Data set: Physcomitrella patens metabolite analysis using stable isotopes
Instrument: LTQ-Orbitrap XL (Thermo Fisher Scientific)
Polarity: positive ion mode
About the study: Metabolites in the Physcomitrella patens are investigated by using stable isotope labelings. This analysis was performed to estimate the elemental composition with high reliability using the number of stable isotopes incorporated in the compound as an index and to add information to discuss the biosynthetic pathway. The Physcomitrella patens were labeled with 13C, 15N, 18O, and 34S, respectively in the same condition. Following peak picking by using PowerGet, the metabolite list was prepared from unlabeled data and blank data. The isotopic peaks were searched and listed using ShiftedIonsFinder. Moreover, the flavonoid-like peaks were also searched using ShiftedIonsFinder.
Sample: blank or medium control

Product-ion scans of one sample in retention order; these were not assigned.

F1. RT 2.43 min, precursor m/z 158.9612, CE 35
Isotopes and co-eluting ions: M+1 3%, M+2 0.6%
'97.038': 100
'101.093': 3
'107.046': 11
'115.039': 18
'117.024': 32
'118.084': 7
'129.009': 7

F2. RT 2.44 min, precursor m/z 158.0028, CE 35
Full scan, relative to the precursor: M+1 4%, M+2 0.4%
'107.058': 31
'117.067': 100

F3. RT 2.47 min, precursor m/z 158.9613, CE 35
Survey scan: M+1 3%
'97.067': 100
'101.058': 3
'107.036': 9
'114.948': 18
'117.090': 35
'118.114': 8
'129.005': 7

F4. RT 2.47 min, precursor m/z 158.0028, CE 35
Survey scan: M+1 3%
'107.100': 31
'117.025': 100

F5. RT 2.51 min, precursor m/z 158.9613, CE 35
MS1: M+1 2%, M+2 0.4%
'97.066': 100
'101.023': 3
'107.034': 13
'114.943': 18
'117.074': 47
'117.999': 8
'128.983': 7

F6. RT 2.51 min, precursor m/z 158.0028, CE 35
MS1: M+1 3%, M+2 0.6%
'107.058': 31
'117.053': 100

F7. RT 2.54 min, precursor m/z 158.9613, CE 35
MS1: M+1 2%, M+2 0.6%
'97.041': 100
'101.080': 3
'107.043': 9
'114.983': 19
'117.037': 31
'118.007': 7
'128.994': 8

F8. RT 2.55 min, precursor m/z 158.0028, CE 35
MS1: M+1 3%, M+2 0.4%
'107.020': 31
'117.039': 100

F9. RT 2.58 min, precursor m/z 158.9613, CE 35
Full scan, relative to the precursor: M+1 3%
'97.038': 100
'101.112': 3
'107.039': 13
'115.020': 18
'117.017': 42
'118.108': 8
'128.989': 8

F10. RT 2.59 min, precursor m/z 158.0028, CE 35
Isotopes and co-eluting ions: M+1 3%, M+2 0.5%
'107.065': 32
'117.017': 100

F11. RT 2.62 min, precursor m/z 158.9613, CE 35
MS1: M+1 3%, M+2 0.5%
'97.083': 100
'101.049': 3
'107.030': 9
'115.022': 17
'117.043': 33
'118.000': 8
'129.007': 8

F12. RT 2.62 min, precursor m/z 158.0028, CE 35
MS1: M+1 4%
'107.073': 31
'117.042': 100

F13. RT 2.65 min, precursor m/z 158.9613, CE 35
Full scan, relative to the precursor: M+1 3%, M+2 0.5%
'97.066': 100
'101.072': 3
'107.068': 12
'114.985': 19
'117.057': 39
'118.042': 7
'129.017': 8

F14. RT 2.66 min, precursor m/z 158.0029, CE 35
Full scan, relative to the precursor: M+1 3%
'107.006': 30
'117.052': 100

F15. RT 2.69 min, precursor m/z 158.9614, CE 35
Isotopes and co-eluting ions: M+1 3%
'97.043': 100
'101.069': 3
'107.043': 10
'115.024': 17
'117.046': 32
'118.033': 8
'128.985': 8

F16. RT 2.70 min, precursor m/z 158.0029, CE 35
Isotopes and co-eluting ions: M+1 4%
'107.095': 31
'117.048': 100

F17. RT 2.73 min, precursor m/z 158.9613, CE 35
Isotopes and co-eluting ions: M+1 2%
'97.023': 100
'100.979': 3
'107.038': 9
'114.941': 18
'117.037': 32
'118.022': 7
'128.954': 8

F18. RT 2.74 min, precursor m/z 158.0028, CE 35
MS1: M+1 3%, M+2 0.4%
'107.045': 30
'117.044': 100

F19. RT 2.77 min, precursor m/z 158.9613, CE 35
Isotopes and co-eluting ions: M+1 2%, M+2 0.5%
'97.046': 100
'101.038': 3
'107.033': 11
'115.021': 17
'117.055': 39
'118.031': 8
'128.985': 7

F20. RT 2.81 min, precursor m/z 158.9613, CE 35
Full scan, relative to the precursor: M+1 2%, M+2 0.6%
'97.044': 100
'101.062': 3
'107.056': 11
'114.955': 18
'117.067': 41
'118.077': 8
'129.049': 8

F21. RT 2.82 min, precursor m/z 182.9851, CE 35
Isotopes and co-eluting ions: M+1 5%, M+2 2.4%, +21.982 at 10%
'139.098': 4
'142.010': 100

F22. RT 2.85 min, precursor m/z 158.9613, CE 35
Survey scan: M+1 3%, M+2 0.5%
'97.064': 100
'101.058': 3
'107.059': 11
'114.954': 18
'117.084': 41
'118.021': 7
'129.014': 8

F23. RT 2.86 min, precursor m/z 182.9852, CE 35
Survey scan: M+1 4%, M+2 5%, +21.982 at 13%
'139.093': 3
'141.985': 100

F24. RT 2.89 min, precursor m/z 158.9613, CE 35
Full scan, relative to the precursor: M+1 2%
'97.027': 100
'101.020': 3
'107.071': 6
'114.945': 19
'117.031': 22
'118.105': 8
'129.082': 8

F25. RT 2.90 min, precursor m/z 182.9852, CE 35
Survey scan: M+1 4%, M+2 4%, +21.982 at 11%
'139.123': 3
'141.984': 100

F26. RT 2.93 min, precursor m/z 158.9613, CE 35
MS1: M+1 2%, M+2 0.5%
'97.043': 100
'101.084': 3
'107.066': 13
'114.990': 19
'117.042': 41
'118.046': 8
'129.032': 8

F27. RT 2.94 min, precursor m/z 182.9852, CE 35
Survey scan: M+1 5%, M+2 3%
'138.938': 4
'141.982': 100

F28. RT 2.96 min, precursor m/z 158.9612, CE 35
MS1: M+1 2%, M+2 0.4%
'97.059': 100
'100.987': 3
'107.024': 11
'115.019': 17
'117.023': 37
'118.025': 8
'128.955': 8

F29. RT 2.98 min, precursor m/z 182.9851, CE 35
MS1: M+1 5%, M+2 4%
'139.116': 3
'141.957': 100

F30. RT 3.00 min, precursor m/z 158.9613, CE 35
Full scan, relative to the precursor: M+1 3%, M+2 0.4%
'97.068': 100
'101.070': 3
'107.063': 11
'115.016': 17
'117.007': 40
'118.016': 8
'129.049': 7

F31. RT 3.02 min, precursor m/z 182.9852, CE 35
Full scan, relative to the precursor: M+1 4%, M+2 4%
'139.109': 3
'142.011': 100

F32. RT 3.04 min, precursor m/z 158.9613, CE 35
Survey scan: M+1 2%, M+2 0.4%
'97.061': 100
'101.129': 3
'107.085': 11
'115.103': 18
'117.052': 40
'118.038': 7
'129.070': 8

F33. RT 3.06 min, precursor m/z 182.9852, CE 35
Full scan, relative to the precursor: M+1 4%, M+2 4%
'139.044': 2
'142.095': 100

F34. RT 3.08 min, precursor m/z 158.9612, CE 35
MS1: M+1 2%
'97.082': 100
'100.963': 3
'107.045': 14
'114.977': 20
'117.068': 45
'118.053': 7
'129.037': 7

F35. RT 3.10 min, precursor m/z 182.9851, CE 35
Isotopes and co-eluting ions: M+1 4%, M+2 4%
'139.104': 3
'141.980': 100

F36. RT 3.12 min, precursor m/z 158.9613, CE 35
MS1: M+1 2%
'97.046': 100
'101.088': 3
'107.068': 15
'114.978': 19
'116.988': 50
'118.014': 8
'128.964': 8

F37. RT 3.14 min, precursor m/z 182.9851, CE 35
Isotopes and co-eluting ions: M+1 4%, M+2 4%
'139.109': 3
'141.987': 100

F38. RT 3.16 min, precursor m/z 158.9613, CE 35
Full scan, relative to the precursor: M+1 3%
'97.028': 100
'101.008': 3
'107.128': 14
'115.026': 19
'117.011': 46
'118.023': 8
'129.012': 8

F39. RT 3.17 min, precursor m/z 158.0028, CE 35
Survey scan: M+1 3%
'107.024': 32
'117.030': 100

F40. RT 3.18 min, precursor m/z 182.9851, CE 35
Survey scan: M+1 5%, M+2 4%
'139.062': 3
'142.008': 100
'159.825': 2

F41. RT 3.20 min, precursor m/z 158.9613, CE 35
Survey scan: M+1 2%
'97.062': 100
'101.061': 3
'107.069': 11
'115.002': 18
'117.004': 36
'118.117': 8
'129.030': 7

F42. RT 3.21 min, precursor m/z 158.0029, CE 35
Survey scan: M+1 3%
'107.035': 30
'117.065': 100

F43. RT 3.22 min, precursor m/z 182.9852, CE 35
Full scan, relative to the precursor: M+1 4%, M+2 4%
'139.130': 3
'142.007': 100

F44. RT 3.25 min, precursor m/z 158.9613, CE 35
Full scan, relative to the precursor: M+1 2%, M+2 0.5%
'97.064': 100
'100.995': 3
'107.063': 9
'115.110': 18
'117.041': 34
'118.066': 9
'129.036': 7

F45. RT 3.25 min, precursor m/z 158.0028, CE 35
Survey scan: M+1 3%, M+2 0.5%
'107.042': 31
'117.031': 100

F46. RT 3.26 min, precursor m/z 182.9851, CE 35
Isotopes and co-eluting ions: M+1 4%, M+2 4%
'139.112': 3
'142.000': 100

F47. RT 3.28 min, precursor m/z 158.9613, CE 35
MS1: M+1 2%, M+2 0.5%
'97.011': 100
'101.027': 3
'107.056': 15
'114.987': 17
'117.047': 49
'118.026': 8
'128.971': 8

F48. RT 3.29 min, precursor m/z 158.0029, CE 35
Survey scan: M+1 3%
'107.075': 28
'117.022': 100

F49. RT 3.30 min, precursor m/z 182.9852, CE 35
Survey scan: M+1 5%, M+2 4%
'139.113': 3
'141.989': 100

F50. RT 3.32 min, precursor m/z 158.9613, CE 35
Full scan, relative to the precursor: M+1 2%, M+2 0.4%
'97.061': 100
'101.018': 3
'107.082': 13
'114.958': 19
'117.087': 44
'118.039': 8
'128.982': 8

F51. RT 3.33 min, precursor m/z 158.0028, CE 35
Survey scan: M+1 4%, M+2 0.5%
'107.031': 31
'117.049': 100

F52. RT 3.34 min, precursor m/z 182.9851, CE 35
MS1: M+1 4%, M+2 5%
'139.038': 3
'141.952': 100

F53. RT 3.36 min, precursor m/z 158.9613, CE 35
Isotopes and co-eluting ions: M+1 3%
'97.063': 100
'101.005': 3
'107.083': 12
'115.020': 17
'117.052': 42
'118.024': 8
'129.073': 8

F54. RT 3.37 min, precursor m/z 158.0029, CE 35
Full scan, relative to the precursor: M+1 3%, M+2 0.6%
'107.087': 29
'117.014': 100

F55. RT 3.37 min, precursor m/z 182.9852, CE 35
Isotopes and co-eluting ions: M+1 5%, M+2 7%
'138.942': 4
'141.951': 100

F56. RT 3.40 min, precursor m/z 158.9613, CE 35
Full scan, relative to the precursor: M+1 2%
'97.045': 100
'100.945': 3
'107.108': 8
'115.007': 19
'116.997': 27
'118.036': 8
'129.017': 8

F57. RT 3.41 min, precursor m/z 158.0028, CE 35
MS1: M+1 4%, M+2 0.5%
'107.056': 29
'117.046': 100

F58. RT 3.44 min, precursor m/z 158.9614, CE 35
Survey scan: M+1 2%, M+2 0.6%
'97.036': 100
'101.072': 3
'107.081': 9
'115.106': 17
'117.042': 29
'118.001': 7
'128.974': 7

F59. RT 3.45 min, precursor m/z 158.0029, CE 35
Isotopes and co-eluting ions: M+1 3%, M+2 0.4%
'107.048': 32
'117.007': 100

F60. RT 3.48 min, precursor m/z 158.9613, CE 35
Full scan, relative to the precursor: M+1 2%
'97.029': 100
'101.105': 3
'107.050': 11
'115.110': 19
'117.011': 39
'118.034': 8
'129.011': 7
